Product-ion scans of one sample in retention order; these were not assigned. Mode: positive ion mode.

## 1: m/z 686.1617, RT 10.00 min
data <- data.frame(mz = c(99.0836, 115.0791, 117.0939, 123.0464, 133.0907, 157.1266, 175.1386, 233.1811, 313.2065, 389.2619, 410.2717, 438.2980, 439.2893, 447.3043, 449.2858, 468.3102, 505.3503, 563.3892, 621.4339, 679.4803, 681.4585, 682.4646, 682.7119, 682.8030, 682.9619, 683.1389, 683.2115, 683.4644),
  intensity = c(35, 36, 65, 24, 27, 30, 49, 27, 24, 43, 28, 25, 30, 56, 25, 30, 48, 41, 40, 42, 29, 69, 93, 100, 84, 73, 59, 49))

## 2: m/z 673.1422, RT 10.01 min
data <- data.frame(mz = c(87.0473, 99.0838, 108.0896, 115.0786, 117.0946, 123.0459, 133.0901, 137.0613, 157.1270, 175.1376, 186.1295, 195.1040, 233.1816, 380.2577, 389.2628, 405.2560, 409.2758, 417.2757, 447.3052, 475.3173, 487.3431, 504.3382, 505.3489, 563.3902, 621.4340, 637.4291, 671.4523, 673.1368),
  intensity = c(2, 2, 2, 2, 4, 2, 2, 1, 3, 4, 1, 1, 2, 1, 3, 1, 2, 2, 3, 2, 1, 2, 3, 2, 2, 2, 15, 100))

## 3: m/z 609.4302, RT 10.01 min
data <- data.frame(mz = c(87.0471, 117.0945, 123.0452, 175.1368, 197.0855, 233.1815, 237.1158, 255.1247, 313.2089, 331.2179, 371.2499, 380.2578, 389.2615, 390.2669, 409.2753, 438.3022, 438.8025, 447.3062, 448.3075, 467.3196, 467.8250, 496.3425, 496.8445, 505.3480, 525.3651, 545.3818, 563.3901, 609.4276),
  intensity = c(1, 3, 1, 2, 1, 1, 1, 1, 1, 1, 1, 2, 4, 1, 2, 3, 1, 4, 1, 2, 1, 1, 1, 4, 1, 1, 2, 100))

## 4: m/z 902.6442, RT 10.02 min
data <- data.frame(mz = c(99.0833, 115.0794, 117.0945, 157.1079, 157.1270, 175.1375, 186.1284, 215.1512, 233.1812, 273.1953, 389.2612, 447.3062, 505.3486, 506.3510, 563.3911, 621.4355, 622.4391, 679.4786, 680.4863, 737.5220, 738.5234, 795.5648, 796.5673, 853.6140, 900.3087, 900.6472, 900.9689, 902.6453),
  intensity = c(1, 1, 3, 1, 2, 2, 2, 1, 1, 1, 2, 3, 3, 1, 3, 3, 1, 3, 1, 3, 1, 2, 1, 2, 1, 1, 1, 100))

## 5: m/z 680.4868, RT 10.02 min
data <- data.frame(mz = c(117.0944, 133.0898, 157.1264, 175.1388, 233.1824, 333.1996, 352.2237, 380.2549, 389.2591, 391.2418, 409.2760, 410.2689, 438.2997, 439.2891, 447.3073, 449.2835, 467.3184, 468.3126, 497.3342, 505.3472, 526.3542, 555.3774, 563.3946, 621.4352, 623.4149, 678.4584, 678.7002, 678.9567),
  intensity = c(91, 44, 42, 100, 50, 39, 41, 42, 90, 50, 55, 67, 49, 72, 97, 37, 42, 60, 53, 68, 46, 43, 50, 51, 45, 58, 39, 42))

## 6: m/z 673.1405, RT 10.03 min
data <- data.frame(mz = c(87.0475, 99.0839, 108.0890, 115.0795, 117.0947, 133.0903, 157.1269, 175.1383, 313.2094, 380.2555, 388.2521, 389.2633, 405.2574, 409.2806, 417.2751, 438.2994, 446.2972, 447.3053, 475.3174, 503.3329, 504.3412, 505.3477, 521.3448, 563.3923, 621.4377, 637.4299, 671.4525, 673.1379),
  intensity = c(1, 2, 1, 1, 4, 1, 1, 2, 1, 1, 1, 2, 1, 2, 2, 1, 2, 3, 1, 1, 1, 3, 1, 2, 2, 1, 6, 100))

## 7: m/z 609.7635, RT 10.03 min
data <- data.frame(mz = c(117.0950, 123.0455, 137.0600, 175.1384, 181.0883, 313.2086, 331.2155, 351.2348, 371.2522, 380.2567, 389.2634, 390.2628, 409.2787, 409.7808, 429.2953, 438.2998, 438.7987, 447.3051, 448.3134, 467.3232, 467.8230, 496.3424, 505.3500, 506.3493, 525.3656, 563.3969, 564.4009, 609.7622),
  intensity = c(2, 1, 1, 2, 1, 1, 1, 1, 1, 2, 3, 1, 2, 1, 1, 1, 1, 4, 1, 2, 1, 2, 3, 1, 1, 2, 1, 100))

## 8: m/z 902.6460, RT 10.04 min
data <- data.frame(mz = c(99.0837, 117.0945, 157.1091, 157.1265, 175.1384, 186.1294, 215.1523, 233.1814, 389.2632, 447.3060, 505.3491, 506.3488, 563.3914, 564.3960, 621.4360, 622.4376, 679.4787, 680.4796, 737.5219, 738.5236, 795.5632, 796.5699, 843.9174, 844.2500, 853.6078, 900.3057, 900.6467, 902.6464),
  intensity = c(1, 3, 1, 1, 2, 2, 1, 1, 2, 3, 2, 1, 3, 1, 3, 1, 3, 1, 3, 1, 2, 1, 1, 1, 1, 1, 1, 100))

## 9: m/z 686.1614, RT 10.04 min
data <- data.frame(mz = c(117.0948, 123.0444, 175.1382, 233.1825, 255.1286, 313.2077, 329.1683, 389.2628, 409.2751, 410.2703, 438.2946, 439.2879, 447.3056, 449.2890, 468.3114, 497.3308, 505.3488, 563.3925, 621.4363, 679.4797, 681.4607, 682.4670, 682.7128, 682.8039, 682.9607, 683.1377, 683.2131, 683.4692),
  intensity = c(30, 13, 23, 16, 13, 15, 14, 31, 18, 14, 14, 17, 35, 14, 16, 14, 22, 27, 22, 22, 20, 63, 31, 100, 25, 70, 18, 33))

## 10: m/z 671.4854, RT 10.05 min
data <- data.frame(mz = c(99.0837, 115.0786, 117.0945, 123.0455, 133.0896, 137.0628, 157.1266, 175.1388, 233.1805, 313.2065, 389.2627, 405.2560, 409.2772, 417.2756, 438.2972, 446.3001, 447.3062, 463.3006, 467.3221, 475.3199, 504.3416, 505.3493, 563.3923, 621.4333, 637.4312, 667.7926, 668.1298, 668.4615),
  intensity = c(43, 51, 100, 31, 38, 29, 39, 78, 44, 33, 67, 40, 46, 50, 30, 43, 93, 51, 34, 44, 40, 85, 60, 65, 41, 30, 41, 35))

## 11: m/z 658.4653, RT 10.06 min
data <- data.frame(mz = c(87.0468, 99.0831, 115.0788, 117.0946, 123.0455, 157.1264, 175.1376, 233.1814, 389.2607, 395.2620, 409.2769, 419.2739, 424.2811, 447.3045, 453.3032, 505.3477, 511.3477, 563.3932, 621.4349, 651.4437, 655.4564, 655.7109, 655.9617, 656.2134, 656.4534, 656.6938, 656.9441, 658.4611),
  intensity = c(2, 2, 2, 5, 2, 2, 3, 2, 3, 2, 2, 2, 2, 4, 3, 3, 2, 2, 2, 2, 2, 3, 3, 1, 2, 2, 3, 100))

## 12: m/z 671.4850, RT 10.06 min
data <- data.frame(mz = c(99.0836, 115.0785, 117.0945, 123.0445, 157.1274, 175.1381, 233.1797, 313.2059, 331.2182, 359.2324, 389.2596, 405.2554, 409.2760, 417.2778, 446.2964, 447.3045, 475.3177, 504.3381, 505.3488, 521.3434, 533.3595, 563.3898, 579.3876, 621.4348, 637.4302, 667.7920, 668.1266, 668.4624),
  intensity = c(34, 46, 81, 47, 35, 81, 47, 45, 35, 36, 83, 46, 38, 50, 67, 100, 55, 43, 95, 45, 39, 75, 39, 73, 49, 34, 76, 61))

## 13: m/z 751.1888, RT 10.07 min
data <- data.frame(mz = c(87.0471, 89.0625, 99.0831, 115.0784, 117.0938, 133.0895, 157.1266, 175.1374, 177.1188, 186.1291, 233.1812, 349.1937, 389.2516, 417.2654, 419.2705, 424.2808, 425.2767, 432.2794, 447.2967, 505.3423, 534.3510, 541.3581, 563.3853, 592.3922, 621.4295, 679.4756, 737.5225, 751.1867),
  intensity = c(1, 1, 2, 1, 2, 1, 1, 2, 1, 1, 1, 1, 1, 1, 1, 1, 1, 1, 2, 2, 1, 1, 2, 1, 1, 1, 1, 100))

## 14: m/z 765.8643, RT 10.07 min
data <- data.frame(mz = c(99.0839, 115.0789, 117.0944, 133.0898, 157.1266, 175.1376, 177.1175, 188.1084, 233.1815, 313.2066, 389.2588, 393.2176, 440.2789, 447.3000, 469.3037, 498.3250, 498.8236, 505.3427, 527.3458, 556.3658, 563.3871, 585.3852, 621.4377, 643.4284, 679.4717, 737.5183, 741.4803, 765.8628),
  intensity = c(2, 1, 3, 1, 1, 2, 1, 1, 2, 1, 1, 1, 1, 2, 1, 1, 1, 2, 1, 1, 2, 1, 2, 1, 2, 1, 1, 100))

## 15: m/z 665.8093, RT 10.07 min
data <- data.frame(mz = c(115.0787, 117.0945, 123.0459, 133.0905, 157.1268, 175.1373, 233.1812, 347.2128, 359.2342, 371.2511, 380.2530, 388.2540, 389.2602, 405.2594, 409.2756, 417.2709, 417.7791, 438.2983, 446.2962, 447.3035, 463.2979, 467.3197, 475.3188, 504.3409, 505.3457, 563.3879, 621.4363, 637.4299),
  intensity = c(39, 90, 52, 35, 40, 90, 35, 42, 40, 33, 37, 57, 84, 57, 62, 69, 36, 64, 71, 100, 45, 55, 58, 70, 70, 51, 44, 34))

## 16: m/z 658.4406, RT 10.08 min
data <- data.frame(mz = c(115.0749, 117.0904, 157.1207, 175.1320, 331.2074, 361.2153, 380.2437, 389.2496, 395.2493, 409.2621, 419.2585, 424.2692, 438.2846, 447.2887, 453.2922, 453.7925, 477.2998, 482.3116, 505.3302, 511.3282, 563.3713, 593.3801, 621.4135, 651.4246, 655.4352, 655.6886, 655.9374, 658.4384),
  intensity = c(1, 3, 2, 2, 1, 1, 1, 3, 1, 2, 1, 1, 1, 3, 1, 1, 1, 2, 2, 1, 2, 1, 2, 1, 1, 2, 1, 100))

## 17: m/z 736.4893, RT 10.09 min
data <- data.frame(mz = c(87.0442, 99.0807, 115.0749, 117.0902, 133.0858, 157.1214, 175.1326, 233.1742, 388.2397, 389.2477, 402.2526, 409.2648, 424.2724, 433.2741, 439.2741, 447.2871, 460.2954, 468.2966, 475.3001, 491.3136, 505.3290, 541.3406, 563.3708, 621.4128, 679.4551, 681.4359, 709.4676, 736.4868),
  intensity = c(1, 1, 1, 3, 1, 2, 2, 1, 1, 1, 1, 1, 1, 1, 1, 1, 1, 1, 1, 1, 1, 1, 1, 1, 1, 1, 1, 100))

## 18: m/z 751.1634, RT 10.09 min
data <- data.frame(mz = c(87.0432, 99.0803, 115.0744, 117.0906, 133.0848, 157.1213, 175.1325, 186.1221, 233.1725, 331.1981, 349.1806, 360.2102, 389.2436, 407.2216, 418.2512, 447.2840, 476.2942, 505.3214, 534.3326, 563.3671, 592.3744, 592.8734, 621.4100, 679.4513, 697.4282, 708.4539, 737.4954, 751.1616),
  intensity = c(1, 1, 1, 2, 1, 1, 1, 1, 1, 1, 1, 1, 2, 1, 1, 2, 1, 2, 1, 2, 1, 1, 2, 2, 1, 1, 2, 100))

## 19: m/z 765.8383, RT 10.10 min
data <- data.frame(mz = c(87.0439, 99.0804, 117.0909, 133.0854, 157.1216, 175.1328, 233.1733, 382.2211, 389.2482, 393.2072, 411.2438, 440.2663, 447.2889, 469.2831, 498.3033, 505.3282, 527.3253, 527.8290, 563.3688, 585.3676, 585.8686, 614.3868, 621.4069, 679.4551, 683.4134, 737.4936, 741.4553, 765.8369),
  intensity = c(1, 1, 3, 1, 1, 2, 1, 1, 2, 2, 1, 2, 2, 2, 2, 2, 2, 1, 2, 1, 1, 1, 2, 2, 1, 2, 2, 100))

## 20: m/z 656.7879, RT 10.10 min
data <- data.frame(mz = c(115.0754, 117.0914, 123.0409, 157.1209, 175.1324, 186.1227, 313.1978, 361.2179, 380.2429, 389.2466, 395.2495, 409.2619, 419.2552, 424.2722, 438.2840, 447.2873, 453.2890, 477.2997, 482.3099, 496.3270, 505.3283, 511.3316, 535.3403, 563.3739, 593.3817, 621.4139, 651.4251),
  intensity = c(35, 73, 43, 37, 62, 37, 35, 36, 39, 100, 60, 61, 48, 52, 47, 95, 64, 45, 50, 36, 80, 49, 47, 62, 48, 68, 49))

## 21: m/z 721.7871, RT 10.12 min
data <- data.frame(mz = c(87.0410, 99.0761, 115.0711, 117.0866, 133.0810, 157.1143, 175.1250, 233.1648, 388.2235, 389.2316, 417.2458, 432.2522, 446.2640, 447.2716, 461.2720, 490.2932, 493.2749, 505.3114, 563.3532, 621.3879, 667.3934, 679.4286, 718.9342, 719.1841, 719.4357, 719.6854, 719.9366, 721.7850),
  intensity = c(1, 1, 2, 3, 1, 2, 2, 2, 1, 2, 1, 1, 1, 1, 1, 1, 1, 2, 1, 1, 1, 1, 4, 6, 6, 2, 1, 100))

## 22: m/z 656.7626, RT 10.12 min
data <- data.frame(mz = c(115.0711, 117.0858, 123.0365, 137.0515, 175.1250, 181.0744, 197.0705, 209.0697, 233.1635, 331.1954, 380.2298, 389.2343, 395.2326, 409.2478, 419.2435, 424.2534, 438.2661, 447.2734, 453.2722, 477.2798, 482.2944, 496.3060, 505.3130, 563.3506, 621.3908, 651.4018),
  intensity = c(38, 85, 52, 44, 64, 37, 43, 35, 41, 40, 38, 99, 55, 43, 52, 36, 38, 100, 44, 38, 51, 38, 81, 62, 59, 47))

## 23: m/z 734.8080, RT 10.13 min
data <- data.frame(mz = c(99.0763, 115.0705, 117.0863, 133.0808, 175.1258, 233.1648, 389.2346, 396.2229, 409.2481, 425.2422, 438.2666, 447.2725, 454.2629, 467.2874, 483.2830, 505.3122, 512.3016, 541.3201, 563.3530, 570.3418, 621.3922, 653.3798, 679.4285, 711.4135, 731.1172, 731.4503, 731.7851, 732.1176),
  intensity = c(18, 19, 45, 14, 30, 18, 20, 16, 15, 15, 16, 36, 21, 15, 23, 28, 16, 20, 24, 18, 26, 16, 22, 16, 100, 99, 69, 33))

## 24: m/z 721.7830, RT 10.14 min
data <- data.frame(mz = c(87.0404, 99.0762, 115.0700, 117.0858, 133.0802, 157.1145, 175.1248, 177.1031, 233.1634, 389.2303, 403.2283, 409.2448, 432.2494, 438.2657, 447.2689, 461.2683, 490.2864, 505.3092, 519.3059, 548.3283, 563.3452, 621.3880, 679.4260, 718.9280, 719.1786, 719.4330, 719.6812, 721.7812),
  intensity = c(1, 1, 1, 3, 1, 1, 2, 1, 1, 1, 1, 1, 1, 1, 2, 1, 1, 2, 1, 1, 1, 2, 2, 2, 3, 3, 2, 100))

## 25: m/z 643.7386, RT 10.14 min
data <- data.frame(mz = c(117.0859, 123.0369, 137.0513, 157.1156, 175.1248, 181.0755, 186.1151, 313.1839, 331.1941, 371.2250, 373.2192, 375.2183, 389.2305, 402.2390, 409.2469, 431.2545, 433.2558, 438.2667, 447.2714, 460.2778, 489.2935, 491.2955, 505.3070, 549.3317, 563.3464, 607.3740, 621.3901, 643.7356),
  intensity = c(2, 2, 1, 1, 2, 1, 1, 1, 1, 1, 1, 1, 2, 2, 1, 2, 2, 1, 3, 2, 2, 1, 2, 1, 2, 1, 2, 100))

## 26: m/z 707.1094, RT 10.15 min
data <- data.frame(mz = c(99.0756, 115.0696, 117.0857, 133.0795, 157.1151, 175.1251, 233.1639, 389.2324, 419.2411, 424.2503, 438.2625, 439.2586, 447.2695, 453.2659, 460.2742, 468.2785, 497.2958, 505.3124, 526.3131, 563.3486, 621.3838, 651.3954, 679.4274, 703.4390, 703.6882, 703.9280, 704.1717, 707.1063),
  intensity = c(2, 2, 3, 1, 2, 3, 2, 1, 1, 1, 1, 1, 2, 1, 1, 1, 1, 1, 1, 1, 1, 1, 2, 1, 2, 1, 2, 100))

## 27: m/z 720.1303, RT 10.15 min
data <- data.frame(mz = c(99.0762, 115.0701, 117.0854, 157.1141, 175.1242, 233.1625, 377.1948, 380.2263, 389.2310, 409.2456, 432.2479, 435.2344, 447.2707, 461.2670, 467.2863, 490.2878, 505.3087, 519.3071, 548.3267, 563.3475, 577.3475, 621.3851, 667.3907, 679.4241, 716.4371, 716.7720, 717.1063, 717.4384),
  intensity = c(20, 16, 32, 16, 29, 17, 18, 14, 25, 19, 20, 16, 31, 23, 17, 22, 24, 19, 14, 21, 15, 22, 14, 21, 98, 100, 78, 29))

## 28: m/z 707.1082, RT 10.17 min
data <- data.frame(mz = c(99.0753, 115.0699, 117.0853, 157.1142, 175.1246, 186.1149, 233.1628, 380.2259, 389.2310, 391.2124, 410.2352, 438.2672, 439.2559, 447.2709, 453.2673, 468.2745, 497.2949, 505.3084, 526.3149, 563.3470, 621.3878, 679.4253, 681.4030, 703.4344, 703.6859, 703.9332, 704.1636, 707.1057),
  intensity = c(2, 1, 3, 2, 2, 1, 1, 1, 2, 1, 1, 1, 1, 2, 1, 2, 1, 2, 1, 1, 2, 2, 1, 1, 1, 1, 1, 100))

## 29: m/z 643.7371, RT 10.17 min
data <- data.frame(mz = c(117.0852, 123.0362, 157.1133, 175.1240, 313.1799, 329.1434, 371.2223, 375.2165, 380.2293, 389.2323, 402.2382, 409.2472, 409.7480, 431.2574, 431.7593, 433.2566, 438.2684, 447.2705, 460.2771, 467.2819, 489.2964, 491.2940, 505.3101, 549.3339, 563.3464, 607.3713, 621.3858, 643.7352),
  intensity = c(2, 1, 1, 1, 1, 1, 1, 1, 1, 2, 2, 1, 1, 2, 1, 1, 1, 2, 2, 1, 1, 1, 2, 1, 2, 1, 2, 100))

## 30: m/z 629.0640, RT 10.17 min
data <- data.frame(mz = c(99.0766, 108.0803, 115.0698, 117.0855, 175.1247, 186.1144, 255.1096, 313.1826, 331.1913, 351.2084, 371.2206, 380.2266, 389.2323, 390.2358, 409.2460, 438.2645, 438.7656, 447.2690, 448.2743, 467.2864, 496.3058, 505.3094, 525.3242, 563.3506, 621.3868, 627.3775, 627.4948, 629.0610),
  intensity = c(1, 1, 2, 4, 2, 1, 1, 2, 1, 1, 2, 2, 4, 1, 2, 2, 1, 5, 1, 2, 2, 4, 1, 3, 3, 4, 1, 100))

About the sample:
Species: Mus musculus
Acquired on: maXis
Preparation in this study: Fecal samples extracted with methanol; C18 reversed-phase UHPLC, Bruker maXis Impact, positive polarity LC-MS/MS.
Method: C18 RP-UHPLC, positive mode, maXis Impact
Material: feces
Extract: methanol
Title: SEED Mouse Fecal
MassIVE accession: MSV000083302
